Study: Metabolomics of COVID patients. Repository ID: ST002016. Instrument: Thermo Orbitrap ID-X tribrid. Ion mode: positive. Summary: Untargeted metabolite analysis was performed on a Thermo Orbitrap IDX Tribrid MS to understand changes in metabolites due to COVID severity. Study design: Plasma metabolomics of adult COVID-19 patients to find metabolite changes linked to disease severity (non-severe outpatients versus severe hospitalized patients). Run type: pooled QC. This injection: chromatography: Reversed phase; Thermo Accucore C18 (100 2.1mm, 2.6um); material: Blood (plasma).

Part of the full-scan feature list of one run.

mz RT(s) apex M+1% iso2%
238.5705 329 1.8e5 - -
293.1192 329 1.6e5 - -
155.0679 329 1.5e5 - -
217.0384 329 4.6e5 - -
296.1055 329 3.4e5 - -
293.1161 329 3.2e5 - -
161.0414 329 2.7e5 - -
267.1252 329 2.2e5 - -
298.0814 329 2.1e5 - -
143.0815 330 8.0e5 - -
147.0764 330 2.7e5 - -
244.1542 330 2.1e5 - -
141.0910 330 1.6e5 - -
441.1978 330 2.2e5 - -
136.0757 330 1.8e5 - -
170.0468 330 1.5e5 - -
248.0917 331 1.0e6 14 -
349.0705 331 8.5e5 16 -
235.0854 331 8.5e5 - -
284.0918 331 6.2e5 27 -
324.1918 331 3.7e5 - -
91.0543 331 3.0e5 - -
235.1050 331 2.1e5 - -
338.2075 331 1.8e5 - -
166.0260 332 1.5e6 - -
84.0446 332 7.1e5 - -
129.0659 332 6.4e5 - -
247.1076 332 5.5e5 18 -
303.0651 332 2.8e5 - -
310.1762 332 2.4e5 - -
266.1152 332 2.1e5 - -
303.0739 332 1.7e5 - -
235.0967 332 1.5e6 - -
152.0361 332 2.2e5 - -
293.1225 332 1.8e5 - -
173.5363 332 1.7e5 - -
293.1077 333 1.3e6 - -
88.0395 333 4.8e5 - -
201.0870 333 3.2e5 - -
177.0915 333 1.9e5 - -
131.0532 333 1.6e5 - -
235.0864 334 6.5e5 - -
188.0746 334 6.1e5 - -
73.2743 334 4.9e5 - -
268.1054 334 1.5e5 - -
221.1383 334 1.7e6 11 -
238.1648 334 1.6e6 15 -
293.0890 334 1.5e6 - -
133.0860 334 5.2e5 - -
235.0806 334 3.6e5 - -
259.0941 334 2.6e5 - -
235.1066 334 2.2e5 - -
89.0599 334 2.0e5 - -
256.1444 334 1.8e5 - -
177.0824 334 1.6e5 - -
305.0908 335 3.5e5 - -
349.0894 335 3.2e5 - -
266.1961 335 1.6e5 - -
311.1337 335 6.7e5 - -
275.1465 335 2.7e5 - -
306.1336 335 2.0e5 - -
253.1645 335 1.8e5 - -
356.1913 335 1.5e5 - -
123.0441 336 4.1e5 - -
84.9607 336 1.8e5 - -
88.0217 336 1.5e5 - -
349.0804 337 1.6e5 - -
474.7632 337 1.2e6 47 -
294.0958 338 9.3e5 - -
316.1213 338 2.7e5 - -
313.0853 338 8.9e5 16 -
475.5152 338 3.0e5 - -
269.0593 338 2.2e5 - -
293.0884 339 1.3e6 - -
475.0139 339 1.1e6 - -
190.0903 339 6.6e5 - -
120.0445 339 2.0e5 - -
251.0485 339 4.3e5 - -
70.9806 339 3.5e5 - -
245.1860 340 4.5e5 - -
194.0787 340 7.3e5 - -
235.0854 340 6.4e5 - -
315.1342 340 3.0e5 - -
173.5353 340 1.8e5 - -
302.1962 340 1.6e5 - -
154.0862 341 2.0e5 - -
492.1742 341 1.6e5 - -
256.0493 341 1.6e5 - -
100.0759 342 7.6e5 - -
330.1912 342 8.0e5 22 -
379.2031 343 8.5e5 46 -
218.0853 343 1.6e5 - -
199.1804 343 2.4e5 - -
235.1034 344 2.5e5 - -
170.1176 345 9.0e5 - -
312.1354 345 8.0e5 18 -
235.0853 345 7.0e5 - -
169.0760 345 3.1e5 - -
148.0393 345 2.3e5 - -
159.0764 346 1.4e6 - -
